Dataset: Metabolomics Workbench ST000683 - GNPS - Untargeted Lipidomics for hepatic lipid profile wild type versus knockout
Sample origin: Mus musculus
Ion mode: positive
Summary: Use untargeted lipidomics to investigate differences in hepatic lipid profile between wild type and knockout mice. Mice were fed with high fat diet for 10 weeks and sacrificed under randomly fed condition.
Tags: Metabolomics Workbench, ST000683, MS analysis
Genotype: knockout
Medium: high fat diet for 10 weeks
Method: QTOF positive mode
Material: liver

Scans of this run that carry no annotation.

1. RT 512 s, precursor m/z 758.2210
147.065 (2), 184.073 (18), 207.033 (2), 221.085 (4), 266.997 (1), 281.051 (17), 295.104 (1), 326.968 (2), 341.017 (9), 355.070 (6), 415.035 (6), 429.088 (9), 503.105 (14), 758.221 (100)

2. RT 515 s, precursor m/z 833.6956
184.073 (23), 562.453 (3), 574.485 (4), 578.519 (4), 602.509 (3), 649.541 (4), 650.516 (23), 773.536 (4), 773.595 (5), 774.512 (30), 798.679 (5), 816.671 (4), 830.915 (3), 833.704 (100)

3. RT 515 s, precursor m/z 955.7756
237.079 (1), 327.235 (1), 575.500 (11), 576.503 (18), 640.502 (4), 658.509 (2), 663.496 (1), 664.505 (3), 681.498 (1), 682.515 (4), 902.730 (4), 920.738 (14), 938.745 (9), 955.762 (100)

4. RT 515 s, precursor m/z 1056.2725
223.064 (1), 266.998 (2), 281.051 (4), 297.082 (1), 341.017 (5), 355.070 (15), 371.102 (18), 429.089 (9), 445.121 (12), 503.109 (2), 519.141 (3), 603.533 (2), 605.552 (1), 1056.276 (100)

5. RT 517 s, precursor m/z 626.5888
266.284 (10), 297.261 (9), 314.286 (28), 315.271 (5), 332.298 (9), 578.591 (5), 591.558 (4), 608.619 (100)

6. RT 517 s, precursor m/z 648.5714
262.253 (22), 264.269 (23), 282.278 (4), 612.606 (12), 630.618 (100)

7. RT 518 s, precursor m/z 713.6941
88.114 (100), 89.118 (13), 429.367 (61), 443.114 (16), 598.493 (13), 599.480 (27), 607.620 (13), 624.618 (17), 625.635 (42), 626.587 (47), 626.640 (20), 696.612 (11), 696.633 (25), 697.322 (18)

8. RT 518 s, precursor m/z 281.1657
121.029 (4), 122.033 (4), 149.022 (43), 150.026 (81), 151.028 (100), 206.089 (6), 207.091 (15), 281.164 (19)

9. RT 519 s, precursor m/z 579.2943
301.141 (100), 579.293 (14)

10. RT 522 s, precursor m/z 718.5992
287.237 (10), 339.286 (20), 341.307 (15), 363.289 (19), 395.350 (19), 397.333 (55), 417.297 (12), 419.350 (18), 577.507 (23), 603.530 (39), 627.541 (15), 658.614 (22), 683.587 (76), 701.605 (100)

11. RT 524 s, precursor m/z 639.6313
264.267 (7), 265.270 (12), 266.274 (9), 339.289 (19), 340.292 (18), 603.625 (8), 604.536 (46), 621.627 (100), 622.544 (5), 639.639 (44)

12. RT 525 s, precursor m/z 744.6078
197.081 (15), 337.268 (4), 339.285 (10), 423.342 (10), 445.320 (5), 445.371 (10), 603.534 (100), 625.517 (4), 629.541 (6), 709.547 (5), 709.614 (6), 726.663 (4), 727.592 (34)

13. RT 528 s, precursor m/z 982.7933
575.495 (4), 577.501 (2), 601.514 (4), 601.539 (3), 621.495 (2), 637.477 (3), 641.515 (2), 667.532 (3), 808.607 (2), 929.731 (3), 947.771 (15), 965.723 (3), 965.774 (5), 982.790 (100)

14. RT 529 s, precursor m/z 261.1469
98.976 (100), 99.980 (50), 140.000 (10), 140.006 (7), 141.003 (17), 158.994 (15), 159.035 (15), 160.003 (22), 160.034 (22), 200.068 (12), 201.055 (8), 201.108 (12), 220.054 (9)

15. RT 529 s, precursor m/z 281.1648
121.027 (5), 123.032 (4), 149.023 (61), 150.026 (90), 151.028 (100), 206.089 (8), 207.090 (18), 281.163 (23)

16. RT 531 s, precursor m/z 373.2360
181.084 (26), 197.081 (100), 206.095 (17), 223.099 (25), 237.112 (46), 263.237 (19), 266.999 (30), 323.205 (14), 327.238 (17), 341.224 (13), 355.073 (17), 355.211 (32), 356.195 (15), 357.065 (18)

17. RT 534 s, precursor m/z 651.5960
252.269 (7), 253.271 (5), 264.268 (40), 265.271 (35), 282.279 (11), 283.282 (8), 603.626 (8), 615.626 (30), 633.635 (100)

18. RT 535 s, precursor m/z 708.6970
59.063 (18), 264.266 (2), 407.315 (2), 409.331 (24), 411.345 (15), 435.346 (18), 437.359 (2), 575.501 (21), 603.531 (16), 632.628 (7), 650.645 (2), 691.575 (2), 706.431 (1), 708.689 (100)

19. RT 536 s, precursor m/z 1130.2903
266.995 (1), 281.049 (3), 341.017 (4), 355.069 (12), 371.100 (16), 415.030 (1), 429.086 (7), 445.118 (11), 503.108 (2), 519.135 (2), 1130.291 (100)

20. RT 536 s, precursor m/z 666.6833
59.063 (6), 311.294 (2), 337.272 (2), 339.288 (6), 367.319 (5), 411.377 (2), 429.110 (2), 631.547 (6), 631.574 (11), 648.628 (4), 648.655 (4), 649.576 (4), 649.604 (2), 666.676 (100)

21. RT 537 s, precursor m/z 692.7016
59.063 (7), 301.136 (5), 302.145 (6), 413.266 (15), 414.268 (19), 577.520 (30), 633.172 (1), 633.590 (2), 634.649 (2), 657.576 (5), 657.640 (1), 674.615 (4), 675.573 (3), 692.702 (100)

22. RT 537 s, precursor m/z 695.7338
339.289 (12), 340.291 (10), 395.350 (10), 396.355 (14), 580.537 (13), 660.599 (100), 678.605 (6), 695.736 (6)

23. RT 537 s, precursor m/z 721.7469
59.063 (14), 88.113 (27), 339.288 (7), 340.287 (7), 422.335 (14), 422.363 (7), 580.543 (11), 604.537 (32), 606.555 (13), 634.644 (20), 686.619 (55), 703.668 (8), 704.624 (14), 721.758 (100)

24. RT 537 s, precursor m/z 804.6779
184.074 (12), 413.267 (2), 414.267 (2), 547.468 (3), 573.487 (45), 575.497 (3), 601.517 (7), 621.483 (5), 745.483 (4), 787.658 (2), 804.686 (100)

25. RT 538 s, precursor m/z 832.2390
184.073 (2), 207.032 (1), 221.083 (5), 266.999 (2), 281.051 (10), 341.018 (4), 355.070 (28), 415.035 (4), 429.088 (5), 503.108 (5), 577.125 (2), 601.521 (2), 815.212 (1), 832.240 (100)

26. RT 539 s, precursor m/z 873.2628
59.062 (5), 184.073 (16), 573.480 (5), 574.489 (4), 575.502 (8), 576.500 (10), 577.515 (7), 591.503 (4), 601.519 (5), 786.598 (29), 838.684 (5), 855.726 (4), 856.717 (21), 873.265 (100)

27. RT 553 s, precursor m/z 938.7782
309.222 (7), 575.502 (8), 577.518 (68), 599.503 (10), 601.518 (10), 617.505 (5), 621.485 (8), 625.518 (9), 639.494 (4), 641.512 (4), 647.503 (9), 903.743 (55), 921.746 (16), 938.774 (100)

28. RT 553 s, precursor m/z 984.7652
309.223 (2), 313.275 (2), 605.548 (3), 621.487 (3), 623.502 (30), 639.498 (10), 711.497 (7), 949.723 (10), 967.745 (5), 984.766 (100)

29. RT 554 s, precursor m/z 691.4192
301.140 (31), 413.266 (100), 691.419 (29)

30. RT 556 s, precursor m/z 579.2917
301.141 (100), 579.290 (14)

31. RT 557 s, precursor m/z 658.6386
360.351 (16), 640.627 (100), 658.646 (27)

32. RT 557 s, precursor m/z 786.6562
184.073 (97), 465.396 (23), 487.377 (11), 489.400 (11), 513.393 (19), 515.410 (14), 547.472 (12), 549.490 (9), 573.491 (30), 575.500 (100), 577.518 (10), 599.507 (9), 603.535 (11), 769.638 (20)

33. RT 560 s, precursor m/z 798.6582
149.022 (5), 184.073 (4), 279.157 (3), 391.284 (19), 453.394 (19), 497.353 (6), 525.395 (5), 575.494 (7), 651.534 (5), 657.552 (3), 780.547 (6), 780.724 (18), 781.625 (3), 798.651 (100)

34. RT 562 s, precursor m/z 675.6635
360.352 (15), 640.628 (100), 675.664 (13)

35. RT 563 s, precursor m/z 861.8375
549.487 (92), 550.486 (61), 563.459 (15), 575.503 (36), 577.517 (19), 578.522 (19), 588.472 (22), 589.480 (77), 591.497 (55), 604.534 (17), 760.585 (19), 844.713 (49), 845.719 (56), 861.829 (100)

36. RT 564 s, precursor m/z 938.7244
575.502 (65), 576.505 (29), 577.515 (58), 591.498 (19), 599.500 (13), 601.515 (16), 617.513 (26), 623.500 (15), 625.517 (26), 639.497 (27), 641.511 (22), 665.510 (46), 903.740 (71), 921.750 (100)

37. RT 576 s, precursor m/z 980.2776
147.065 (1), 207.030 (2), 221.084 (5), 281.050 (10), 295.103 (2), 341.017 (5), 355.070 (10), 369.120 (1), 415.036 (3), 429.088 (16), 503.106 (13), 963.256 (3), 977.153 (1), 980.275 (100)

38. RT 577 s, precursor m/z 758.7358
184.073 (28), 264.268 (34), 280.261 (2), 502.499 (26), 758.740 (100)

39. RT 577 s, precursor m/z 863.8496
88.112 (11), 519.441 (8), 551.499 (30), 552.506 (14), 573.485 (8), 575.502 (7), 577.515 (12), 578.515 (9), 591.494 (39), 623.504 (8), 758.738 (10), 846.715 (8), 847.680 (8), 863.848 (100)

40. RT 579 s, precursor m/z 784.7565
184.073 (17), 185.076 (1), 262.253 (2), 264.267 (20), 280.262 (1), 500.486 (1), 502.494 (16), 528.513 (2), 530.520 (1), 782.250 (1), 784.751 (100)

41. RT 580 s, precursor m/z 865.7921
547.468 (56), 551.501 (30), 552.504 (52), 569.452 (27), 571.469 (18), 573.486 (36), 574.488 (21), 578.520 (28), 591.494 (43), 592.499 (100), 595.467 (21), 599.499 (29), 848.728 (41), 849.695 (31)

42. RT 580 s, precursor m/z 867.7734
546.458 (26), 547.470 (66), 548.473 (100), 569.454 (29), 570.458 (52), 571.470 (21), 572.473 (40), 573.485 (29), 574.489 (53), 596.474 (43), 599.501 (28), 600.504 (60), 622.490 (32), 850.696 (93)

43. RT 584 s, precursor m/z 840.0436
311.237 (10), 313.274 (9), 495.437 (92), 519.439 (9), 543.438 (12), 545.458 (8), 549.485 (19), 567.436 (46), 569.455 (13), 573.483 (57), 575.500 (100), 595.469 (10), 623.498 (26), 823.675 (70)

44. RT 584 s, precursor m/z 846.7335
547.457 (4), 548.464 (6), 549.470 (8), 550.478 (5), 551.487 (3), 572.469 (2), 573.471 (4), 574.485 (6), 575.485 (7), 577.505 (2), 600.493 (3), 601.505 (4), 829.703 (10), 846.729 (100)

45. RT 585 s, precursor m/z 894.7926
548.475 (18), 549.477 (20), 572.475 (28), 573.483 (60), 574.491 (98), 575.494 (100), 596.475 (24), 597.479 (33), 598.488 (14), 599.496 (18), 621.490 (18), 622.492 (36), 623.494 (45), 877.718 (87)

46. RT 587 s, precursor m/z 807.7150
59.063 (6), 184.073 (53), 185.077 (7), 509.451 (3), 533.456 (3), 577.518 (3), 578.517 (3), 590.513 (2), 805.005 (4), 807.714 (100)

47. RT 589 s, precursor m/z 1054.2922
207.032 (2), 221.084 (6), 266.997 (1), 281.052 (10), 295.103 (3), 341.018 (4), 355.070 (21), 369.122 (2), 415.037 (3), 429.089 (13), 503.107 (11), 577.123 (3), 1037.267 (5), 1054.295 (100)

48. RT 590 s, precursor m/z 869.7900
547.470 (19), 548.473 (31), 571.470 (42), 572.472 (61), 573.484 (58), 574.487 (77), 575.500 (43), 576.503 (64), 595.470 (28), 596.473 (51), 597.485 (40), 598.487 (65), 834.702 (19), 852.710 (100)

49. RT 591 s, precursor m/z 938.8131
88.113 (19), 575.501 (5), 577.516 (100), 601.514 (6), 627.533 (6), 639.494 (9), 665.508 (11), 903.744 (10), 921.750 (20)

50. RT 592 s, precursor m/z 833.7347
59.063 (3), 184.073 (4), 265.271 (2), 521.456 (3), 535.467 (2), 545.457 (3), 547.469 (5), 560.459 (3), 573.485 (5), 575.500 (2), 578.516 (2), 601.519 (3), 815.788 (17), 833.725 (100)

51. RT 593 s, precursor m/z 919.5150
311.240 (17), 573.485 (84), 574.489 (100), 575.500 (15), 576.504 (24), 621.487 (14), 622.490 (27), 623.502 (20), 624.505 (39), 645.486 (20), 646.490 (42), 647.504 (15), 648.506 (34), 902.729 (62)

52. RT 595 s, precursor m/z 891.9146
547.469 (45), 575.504 (17), 576.506 (24), 577.516 (80), 578.519 (100), 579.524 (98), 580.524 (64), 591.494 (13), 618.519 (19), 619.475 (13), 619.523 (14), 623.509 (17), 874.748 (38), 875.718 (23)

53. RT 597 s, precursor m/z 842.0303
231.177 (5), 521.456 (8), 523.468 (6), 543.435 (10), 545.457 (14), 547.469 (6), 549.488 (6), 569.457 (30), 571.467 (7), 571.490 (4), 575.499 (100), 577.518 (45), 603.530 (5), 825.692 (15)

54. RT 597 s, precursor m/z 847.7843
548.472 (58), 549.477 (88), 550.483 (86), 551.492 (44), 552.494 (31), 573.477 (57), 574.485 (90), 575.492 (100), 576.497 (100), 577.507 (36), 578.510 (31), 601.506 (39), 602.511 (44), 830.719 (87)

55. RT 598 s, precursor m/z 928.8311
102.128 (26), 599.596 (2), 600.590 (2), 911.718 (3), 928.822 (100)

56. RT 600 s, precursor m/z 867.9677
311.238 (8), 523.471 (100), 547.468 (12), 549.484 (14), 569.454 (5), 571.470 (6), 573.484 (5), 575.500 (11), 595.468 (37), 597.483 (6), 601.517 (12), 603.534 (7), 623.498 (31), 851.706 (29)

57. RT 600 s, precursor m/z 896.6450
263.237 (9), 549.486 (9), 550.490 (21), 551.493 (17), 573.487 (17), 576.506 (11), 577.509 (11), 597.485 (49), 599.500 (97), 601.513 (68), 623.496 (10), 625.514 (21), 861.731 (16), 879.739 (100)

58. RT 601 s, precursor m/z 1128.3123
207.032 (1), 221.084 (3), 281.051 (4), 295.104 (2), 341.018 (3), 355.070 (11), 369.121 (1), 415.035 (1), 429.088 (12), 503.105 (4), 577.128 (1), 651.144 (1), 1111.286 (3), 1128.313 (100)

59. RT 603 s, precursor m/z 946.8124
311.238 (12), 337.274 (7), 339.289 (8), 573.484 (7), 599.501 (36), 601.516 (100), 623.502 (9), 625.516 (41), 627.532 (8), 647.501 (47), 649.516 (47), 673.516 (11), 929.755 (56), 943.755 (6)

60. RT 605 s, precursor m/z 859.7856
560.473 (21), 561.486 (50), 562.490 (90), 564.505 (34), 573.486 (19), 574.488 (39), 576.504 (28), 585.485 (19), 586.489 (42), 588.505 (34), 599.500 (22), 600.506 (54), 841.818 (100), 842.727 (62)
